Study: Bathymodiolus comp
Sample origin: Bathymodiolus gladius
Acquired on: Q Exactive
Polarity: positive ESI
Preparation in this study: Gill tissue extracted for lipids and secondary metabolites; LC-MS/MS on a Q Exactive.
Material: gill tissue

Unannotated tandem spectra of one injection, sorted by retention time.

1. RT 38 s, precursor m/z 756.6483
74.0970	54
96.9221	48
112.8959	96
114.8933	44
140.0681	999
141.0713	52
156.0420	825
157.0455	48
158.0396	53
169.9854	137
185.9602	267
201.9358	194
217.9109	40
257.1471	105
316.9839	73
332.9573	70
390.9148	41

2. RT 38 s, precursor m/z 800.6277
74.0971	56
96.9222	52
112.8959	92
140.0681	999
141.0717	56
156.0421	788
158.0400	53
169.9857	113
185.9602	208
201.9357	125
257.1470	113
316.9840	79
332.9571	93
374.9422	47
390.9165	40

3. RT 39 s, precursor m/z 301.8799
80.9484	71
96.9221	93
140.0681	542
156.0420	151
169.9857	231
184.9797	92
185.9617	999
240.2320	133

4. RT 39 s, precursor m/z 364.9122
80.9484	83
82.9453	46
96.9222	154
98.9195	46
112.8960	450
114.8932	50
134.0188	80
140.0681	479
141.0717	84
156.0420	243
158.0398	68
160.0348	73
164.9201	40
169.9857	978
170.9886	44
180.8945	132
185.9609	336
186.9634	49
187.9578	106
200.9535	140
201.9361	999
217.9109	99
249.0757	84

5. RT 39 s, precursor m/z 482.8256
59.0611	49
80.9483	51
96.9221	142
98.9193	61
112.8959	323
114.8932	176
140.0681	882
141.0716	87
156.0420	999
157.0457	85
158.0401	86
169.9857	711
171.9807	85
180.8947	44
185.9604	519
187.9571	163
201.9357	686
203.9326	165
217.9108	103
249.0748	43

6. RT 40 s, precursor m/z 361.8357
80.9483	45
96.9222	71
98.9193	57
140.0681	999
141.0716	64
156.0420	440
169.9857	139
185.9612	935
187.9574	91

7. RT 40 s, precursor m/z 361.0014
80.9483	48
96.9221	63
98.9193	58
140.0680	999
156.0419	470
169.9856	121
184.9795	43
185.9611	449
187.9573	43

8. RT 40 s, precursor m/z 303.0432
80.9484	60
140.0681	999
156.0420	333
184.9797	62
185.9617	332
187.9577	54

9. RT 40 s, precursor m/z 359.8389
80.9483	77
96.9221	159
140.0680	527
156.0420	207
169.9856	289
184.9795	48
185.9612	999

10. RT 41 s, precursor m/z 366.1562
59.0610	47
66.9749	58
80.9483	235
82.9454	94
96.9222	307
98.9194	149
112.8960	336
114.8932	248
134.0187	171
140.0681	669
141.0715	45
156.0420	772
164.9203	97
166.0836	45
169.9857	622
171.9810	82
180.8944	170
182.0786	67
185.9613	319
187.9577	274
201.9361	253
202.9357	56
203.9326	189
249.0753	999
249.9673	46
250.0772	89
366.1544	74

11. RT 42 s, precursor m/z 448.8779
59.0612	127
80.9484	127
96.9221	113
98.9192	48
112.8959	84
140.0681	999
156.0420	330
169.9857	746
184.9795	43
185.9606	729
201.9358	95
257.1469	41
331.9759	74
332.9575	143

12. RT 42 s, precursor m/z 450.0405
59.0611	114
80.9483	55
112.8959	42
140.0680	999
141.0715	42
156.0419	376
169.9856	255
185.9606	225
201.9355	42

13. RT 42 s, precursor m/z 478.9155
80.9483	64
96.9221	82
98.9193	48
112.8959	66
140.0681	999
141.0717	59
156.0420	545
158.0399	41
169.9857	460
185.9606	438
187.9571	48
257.1469	59
316.9830	52
331.9758	51

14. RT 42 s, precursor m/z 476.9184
80.9483	58
96.9222	102
98.9194	43
112.8960	50
140.0681	999
141.0717	42
156.0420	616
169.9856	156
185.9608	433
187.9573	47

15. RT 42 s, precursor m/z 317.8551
80.9483	57
96.9221	88
112.8959	63
140.0680	372
156.0420	212
169.9856	999
185.9615	179
201.9358	253

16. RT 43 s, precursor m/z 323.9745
80.9484	365
82.9454	125
118.0864	53
140.0681	999
141.0716	46
169.9857	129
265.0700	129

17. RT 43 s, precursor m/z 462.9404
80.9483	71
96.9221	103
112.8959	69
140.0680	999
141.0716	66
156.0420	204
169.9856	321
185.9612	110
201.9359	56
257.1467	54

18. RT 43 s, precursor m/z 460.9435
80.9483	64
96.9221	61
112.8959	70
140.0680	999
141.0715	47
156.0420	281
169.9856	242
180.8942	42
185.9610	80
201.9359	48

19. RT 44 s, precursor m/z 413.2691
80.9484	95
82.9454	50
96.9222	98
98.9195	50
112.8961	111
114.8933	42
140.0681	999
141.0717	92
148.0038	73
156.0420	295
169.9857	396
185.9613	113
201.9366	51
301.1405	68
413.2662	99

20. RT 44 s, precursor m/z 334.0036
80.9484	161
82.9454	91
96.9222	51
112.8960	67
140.0681	999
156.0420	197
169.9857	663
170.9892	49
171.9802	40
185.9612	309
186.9640	42
187.9575	63
201.9350	51
217.9105	66
293.0138	51

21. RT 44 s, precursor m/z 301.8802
80.9484	101
96.9221	85
112.8959	49
118.0864	48
127.1231	47
140.0681	999
156.0420	294
169.9857	310
184.9798	48
185.1760	181
185.9616	788
218.9834	119
219.9844	48
240.2320	257
241.2353	42
260.0094	66

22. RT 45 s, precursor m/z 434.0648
112.8960	47
140.0681	999
156.0420	394
169.9857	159
185.9609	88
201.9358	80

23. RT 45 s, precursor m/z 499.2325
80.9483	41
96.9221	63
112.8959	86
114.8933	46
140.0681	999
141.0718	49
156.0420	462
158.0400	60
169.9857	237
185.9604	201
187.9574	45
201.9355	145
217.9107	62
219.0827	75
235.0567	40
257.1467	64
265.0699	112
382.1487	377
383.1499	54

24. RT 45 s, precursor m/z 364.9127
80.9484	51
96.9221	77
112.8959	101
118.0865	88
120.0034	62
134.0188	82
140.0681	826
141.0718	89
156.0420	299
157.0455	46
158.0399	61
160.0347	48
166.0839	40
169.9857	347
185.9607	268
200.9536	85
201.9357	999
217.9106	144
219.0826	204
241.0159	143
249.0752	212
322.9709	51

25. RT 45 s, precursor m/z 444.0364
140.0680	999
141.0715	48
144.1018	54
156.0420	675
169.9856	149
185.9612	125
201.9359	79

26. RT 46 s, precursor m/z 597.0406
140.0681	999
141.0718	43
156.0420	547
169.9856	89
185.9602	135
201.9356	82
257.1468	51
316.9834	46

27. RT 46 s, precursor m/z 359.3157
118.0863	106
140.0680	205
142.1336	42
144.1017	164
156.0420	106
169.9856	329
179.0901	107
184.1808	154
185.9608	387
197.1006	162
219.0826	123
225.2071	999
226.2103	44
242.2335	342

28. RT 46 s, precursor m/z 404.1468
140.0681	999
156.0420	148
169.9857	310
219.0827	43
257.1469	304
278.9930	48
404.1520	48

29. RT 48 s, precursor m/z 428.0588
118.0864	42
140.0681	999
156.0420	280
169.9857	102
281.0472	145
309.0906	42

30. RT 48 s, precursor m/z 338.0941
60.0563	45
116.0706	42
140.0680	175
169.9857	256
174.9979	46
175.1189	999
179.0903	58
191.0403	106
191.0765	106
192.0241	781
197.1007	86
219.0829	70
229.9801	112
278.0476	87
279.0854	49
320.0691	56
321.0534	110

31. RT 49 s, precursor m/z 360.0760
86.0970	40
118.0863	47
140.0681	138
156.0421	49
169.9858	184
179.0902	117
185.9608	296
197.1008	182
214.0060	999
219.0826	129
225.2073	53
229.9802	81

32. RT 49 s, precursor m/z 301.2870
153.9908	49
169.9857	297
192.0243	271
240.2321	999
241.2355	75
241.9812	70
260.1161	43
283.0208	79

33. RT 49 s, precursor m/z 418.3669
118.0865	635
140.0682	354
156.0422	43
175.1188	71
214.0063	48
226.0686	78
240.2321	999
241.2354	68
301.2848	420
309.0901	85

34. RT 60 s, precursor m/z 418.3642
86.0969	40
118.0864	566
240.2320	999
241.2352	69
301.2847	382

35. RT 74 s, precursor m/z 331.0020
98.9846	999
174.9921	53
176.9890	81
258.8765	43
268.2630	43
269.2666	336
302.8667	57

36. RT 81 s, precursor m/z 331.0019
98.9845	999
174.9921	46
176.9890	87
258.8769	55
268.2631	48
269.2664	323
302.8667	59

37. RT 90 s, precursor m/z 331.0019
98.9845	999
174.9920	45
176.9890	82
258.8772	43
268.2634	47
269.2665	294
302.8662	49

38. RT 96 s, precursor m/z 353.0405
84.0811	44
101.0601	45
127.0325	999
128.0407	111
201.0565	398
202.0642	46
266.8954	48
276.8707	54
353.0403	52

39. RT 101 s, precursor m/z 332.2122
98.9845	898
136.0615	55
176.9885	73
251.9633	57
260.8752	79
261.8564	67
264.8788	37
270.2700	111
304.8642	93
322.8384	38
332.2123	999

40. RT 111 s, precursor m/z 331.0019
98.9845	999
174.9920	51
176.9890	85
258.8773	54
268.2628	45
269.2665	329
270.2697	42
302.8662	63

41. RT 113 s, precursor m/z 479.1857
86.0968	42
99.0443	55
145.9881	119
148.0036	108
312.1601	999
313.1631	100
479.1797	55

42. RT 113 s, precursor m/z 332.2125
98.9845	734
100.9885	31
123.0550	36
136.0617	46
176.9888	64
251.9636	55
260.8748	117
261.8549	61
269.2667	47
270.2697	118
286.8535	31
303.8677	48
304.8641	138
332.2121	999

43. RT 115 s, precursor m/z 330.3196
98.9846	999
174.9920	61
176.9890	79
258.8767	52
268.2633	673
269.2666	399
302.8666	57

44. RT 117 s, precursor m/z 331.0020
98.9845	999
174.9922	44
176.9890	81
258.8770	56
268.2633	47
269.2666	329
302.8669	61

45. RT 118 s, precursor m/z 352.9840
101.0597	67
127.0325	999
128.0408	116
201.0563	325
266.8955	58
276.8698	77

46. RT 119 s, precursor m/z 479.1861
86.0969	54
145.9882	103
148.0040	116
312.1599	999
313.1627	94
479.1811	46

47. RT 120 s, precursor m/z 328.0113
98.9846	999
174.9921	115
268.2633	128

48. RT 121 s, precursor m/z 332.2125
59.0611	30
98.9845	695
136.0615	54
176.9893	68
251.9627	34
259.8778	46
260.8745	121
261.8568	54
269.2666	48
270.2696	140
286.8545	42
303.8673	42
304.8639	139
332.2122	999

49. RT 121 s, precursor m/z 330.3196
98.9845	999
174.9922	52
176.9891	65
258.8770	48
268.2632	667
269.2666	388
302.8668	58

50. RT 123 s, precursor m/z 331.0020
98.9846	999
174.9922	47
176.9890	83
258.8767	55
268.2635	47
269.2667	318
302.8666	67

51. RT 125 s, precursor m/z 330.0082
98.9845	999
174.9920	67
176.9889	49
268.2631	903
269.2665	190
